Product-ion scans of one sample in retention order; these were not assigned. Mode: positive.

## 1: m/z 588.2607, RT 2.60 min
strong (>30%): 177.1019 171.0773 205.0983 205.0656 284.1629 120.0828 352.0999 288.1061 355.1971
medium (5-30%): 361.1789 175.1205 398.6922 498.2303 384.2253 256.1622 428.1991 409.1574 155.0858 124.0384 188.0359 299.1338 177.0699

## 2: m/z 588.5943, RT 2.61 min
strong (>30%): 177.1028 171.0770 284.1607 205.0659 205.0986 361.1808 120.0819 175.1207
medium (5-30%): 222.0911 288.1003 352.1060 143.0849 256.1630 492.1907 398.6905 409.1512 498.2419 155.0833 556.1888 390.1519 124.0420 585.2740

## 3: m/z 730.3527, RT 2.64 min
strong (>30%): 544.2825 594.2867 730.3550 370.1734 594.7886 255.1056
medium (5-30%): 127.0867 545.2952 155.0848 242.1158 273.1144 611.2815 171.0769 352.1620 541.3007 325.1428 303.1805 129.0655 216.0965 513.7635 483.2134 540.2382

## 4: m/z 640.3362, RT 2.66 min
strong (>30%): 286.1044 555.2850 143.1188 357.1388 171.0774 555.7872
medium (5-30%): 528.3137 329.1413 414.1601 143.0834 471.2913 171.1153 147.1153 287.1049 556.2687 214.1184 130.0879 226.1183 358.1424 343.1190 396.1508 303.2032

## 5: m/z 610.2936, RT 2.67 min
strong (>30%): 186.0878 414.2339 517.7502 171.0771 169.0612 518.2529
medium (5-30%): 244.1640 270.1430 129.0654 518.7543 141.0680 242.1437 143.0848 415.2337 301.1897 152.0332 417.1780 158.0925 485.7507 353.1786 226.1583 129.1026

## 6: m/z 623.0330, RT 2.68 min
strong (>30%): 540.0062 623.0326 477.9901
medium (5-30%): 558.0176 393.9695 475.9929 455.9904 413.9765 415.9695 351.9565 541.0120 331.9537 289.9472 457.9843 478.9774 287.9479
weak (<5%): 353.9550 291.9374 311.9481 333.9501 125.9905 352.9482

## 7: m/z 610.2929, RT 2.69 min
strong (>30%): 414.2333 186.0873 171.0772 169.0612 244.1673 518.2551 517.7531
medium (5-30%): 152.0366 129.0666 301.1848 143.0812 415.2378 270.1472 158.0921 141.0668 417.1767 242.1508 129.1007 353.1869 226.1562 518.7555 561.3012

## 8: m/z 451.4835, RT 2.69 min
strong (>30%): 143.1181 171.0766 175.1198 254.1117 369.1977
medium (5-30%): 382.1687 143.0820 272.1269 228.0942 400.1868 195.0856 158.1018 141.0635 212.1102 110.0709 352.1748 188.1034 343.1590 145.1035 298.1422 287.1325 299.1364

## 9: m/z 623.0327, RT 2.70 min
strong (>30%): 540.0064 623.0326 477.9901 558.0173
medium (5-30%): 475.9951 393.9707 455.9841 413.9776 415.9750 331.9559 541.0065 351.9625 457.9830 289.9455 329.9600 353.9490
weak (<5%): 414.9601 287.9476 333.9520 352.9421 269.9369 478.9636

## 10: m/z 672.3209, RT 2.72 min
strong (>30%): 187.0711 497.2883 554.3012 274.1021 418.1647 120.0809 159.0797 145.0617 232.0824 519.2081 400.1633 555.3017 256.0851 329.1896 361.1428 257.0928 186.0841 316.1127 171.0731
medium (5-30%): 390.1519 226.1174 289.1329

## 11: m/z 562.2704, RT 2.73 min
strong (>30%): 143.1189 171.1131
medium (5-30%): 244.0907 242.1522 317.2181 445.2747 187.0726 147.0776 171.0783 455.2191 270.1439 129.0670 398.2043 414.1962 147.1136 357.7025 144.1165 427.2660 172.1109 428.2561 299.1700 159.0817

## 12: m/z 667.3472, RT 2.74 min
strong (>30%): 641.3383 155.0827 574.3177 570.3015 323.2109 351.2017 169.1324 574.8274 408.2196 513.2776 571.2980
medium (5-30%): 197.1293 642.3494 187.0761 497.2740 254.1474 507.3036 622.0328 159.0774 226.1579 575.3038 570.2312

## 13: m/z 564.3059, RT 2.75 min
strong (>30%): 171.1152 143.1172
medium (5-30%): 171.0738 244.0961 242.1551 242.1206 271.1714 414.2087 243.1420 172.1140 445.2715 147.0630 398.2057 445.2344 169.1358 228.1353 286.1103 414.1739 287.1678 160.0730 144.1249 317.2182

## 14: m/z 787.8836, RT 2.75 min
strong (>30%): 432.2192 370.1713 787.8886 723.8558 441.2130 724.3582 242.1156 611.3180 313.1498 749.3556 682.3513 483.2635 342.1803 498.2324 188.1064 433.2282 750.3633 413.2137 612.3066 171.0778
medium (5-30%): 442.2097 724.8588

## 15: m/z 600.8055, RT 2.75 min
strong (>30%): 414.2339 186.0847 285.1184 169.0602 171.0795
medium (5-30%): 244.1663 152.0361 415.2386 370.2068 508.2692 129.0676 143.0847 141.0686 398.2057 414.1677 301.1862 257.1270 508.7697 508.2290 438.1952 561.3140 226.1551

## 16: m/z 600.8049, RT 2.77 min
strong (>30%): 414.2324 186.0878 285.1194 169.0614
medium (5-30%): 244.1654 415.2357 171.0778 370.2114 143.0833 508.2530 301.1873 152.0340 129.0660 141.0626 286.1209 286.1064 226.1483 455.2157 187.0928 155.0829 188.1014 561.3057

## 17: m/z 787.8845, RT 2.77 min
strong (>30%): 759.3824 370.1721 313.1486 242.1136 613.2934 441.2108 457.2009 442.2438 386.1645 713.8626 188.1027 432.2239 760.3845 749.3593 469.2458 785.8937 684.3309 723.8587 787.8960 724.3521 285.1571 682.3569

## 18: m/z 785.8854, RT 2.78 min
strong (>30%): 759.3845 242.1126 613.2945 785.8825 457.2009 313.1472 386.1601 370.1764 442.2454 684.3298 469.2420 713.8511 171.0784 188.1022 714.3594 760.3770 514.2219 441.2120 441.2509 595.2711
medium (5-30%): 439.1963 496.2153

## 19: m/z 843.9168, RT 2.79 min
strong (>30%): 571.2899 570.2962 843.9250 553.2720 443.2196 572.2924 415.2273 425.2164 344.1555
medium (5-30%): 554.2729 543.2804 500.2398 326.1465 232.1410 444.2279 472.2347 482.2165 469.2255 398.2066 774.3983 314.1896 287.1749

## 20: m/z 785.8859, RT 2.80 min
strong (>30%): 759.3829 242.1154 442.2433 613.2906 457.2029 313.1510 785.8857 760.3819 386.1613 469.2387 595.2808 171.0758 713.8595 684.3297 441.2433 514.2192 714.3553 370.1760
medium (5-30%): 496.2164 439.2057 614.3030 188.1030

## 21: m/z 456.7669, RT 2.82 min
strong (>30%): 143.1189 171.1123
medium (5-30%): 175.1198 299.1338 171.0807 144.1207 327.2026 270.1801 186.0880 158.0926 326.1465 225.1585 157.0972 343.1693 439.1999 360.2051 211.1819 316.1620 226.1183
weak (<5%): 239.1749 271.1407 303.1795

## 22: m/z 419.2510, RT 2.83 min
strong (>30%): 143.1188 171.1137 329.1925 255.1464 312.1684
medium (5-30%): 183.1490 127.0875 155.0830 215.1150 175.1198 272.1802 212.1386 242.1522 172.1115 144.1199 226.1187 254.1492 311.1952 240.1656 271.1724 325.1823 295.1281

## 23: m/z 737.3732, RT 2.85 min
strong (>30%): 226.1172 724.3958 283.1409 155.0835 556.3199 503.7656 198.1255 725.4088 499.2947 301.1093 504.2683 354.1764 526.2216
medium (5-30%): 244.1699 554.3007 469.2086 285.1198 694.3253 341.1566 301.1864 243.1497 120.0806

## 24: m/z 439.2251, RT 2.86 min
strong (>30%): 177.1030 120.0799 171.0776 147.1132 275.1718
medium (5-30%): 390.1967 130.0884 284.1614 143.0800 399.1887 129.1014 178.1038 390.1644 173.0611 143.1172 414.1697 172.0802 205.0921 229.1576 121.0842 188.1096 286.1415

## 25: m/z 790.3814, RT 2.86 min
strong (>30%): 604.2387 587.2155 596.3198 491.1547 559.2195 605.2326 576.2449 474.1307 320.0901
medium (5-30%): 539.2952 540.2489 541.2268 569.2017 790.3853 586.2357 588.2095 381.2068 523.2164 597.3157 560.2277 492.1518 475.1318

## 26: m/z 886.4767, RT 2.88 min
strong (>30%): 886.4730 772.9016
medium (5-30%): 773.4200 736.4018 880.4657 881.4542 835.4669 608.3406 773.9083 566.2940 509.2726 445.2427 737.3962 836.4696 808.4191 807.4351 457.2702 396.1839 398.1878 339.1682 388.2196 510.2831

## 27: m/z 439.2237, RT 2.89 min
strong (>30%): 177.1026 120.0824 171.0784 275.1709 390.1963
medium (5-30%): 147.1135 399.1883 143.0838 178.1105 130.0884 129.0997 218.1521 173.0541 276.1752 286.1414 205.0922 391.1996 121.0818 391.1692 216.1013 256.1703 284.1631

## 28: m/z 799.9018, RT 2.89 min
strong (>30%): 358.1716 340.1615 759.3820 330.1780 799.9000 442.2415 641.3301 621.3290 760.3865
medium (5-30%): 313.1542 483.2585 257.1269 621.8211 312.1708 623.3191 284.1613 359.1743 355.1987 287.1369 200.1018 712.3652 171.0775

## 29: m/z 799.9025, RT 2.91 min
strong (>30%): 358.1727 759.3835 340.1614 330.1763 442.2391 799.9006 621.3216 287.1377 760.3805
medium (5-30%): 641.3239 483.2586 621.8184 313.1547 623.3130 355.1991 257.1246 284.1587 359.1769 312.1636 712.3630 200.1036 341.1611

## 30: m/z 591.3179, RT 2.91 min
strong (>30%): 457.2763 204.1358 155.0817 396.1873 268.1280 157.0977 171.0765 339.1679 127.0866 400.2572 481.2778 493.2402 556.3470 495.2566
medium (5-30%): 242.1156 311.1723 424.2242 445.2308 129.1020 564.3165 467.2642 254.1520

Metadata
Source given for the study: animalia
MS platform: maXis
Preparation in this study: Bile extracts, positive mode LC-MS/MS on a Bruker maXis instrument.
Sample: material: bile; method: positive mode LC-MS/MS, maXis
Dataset: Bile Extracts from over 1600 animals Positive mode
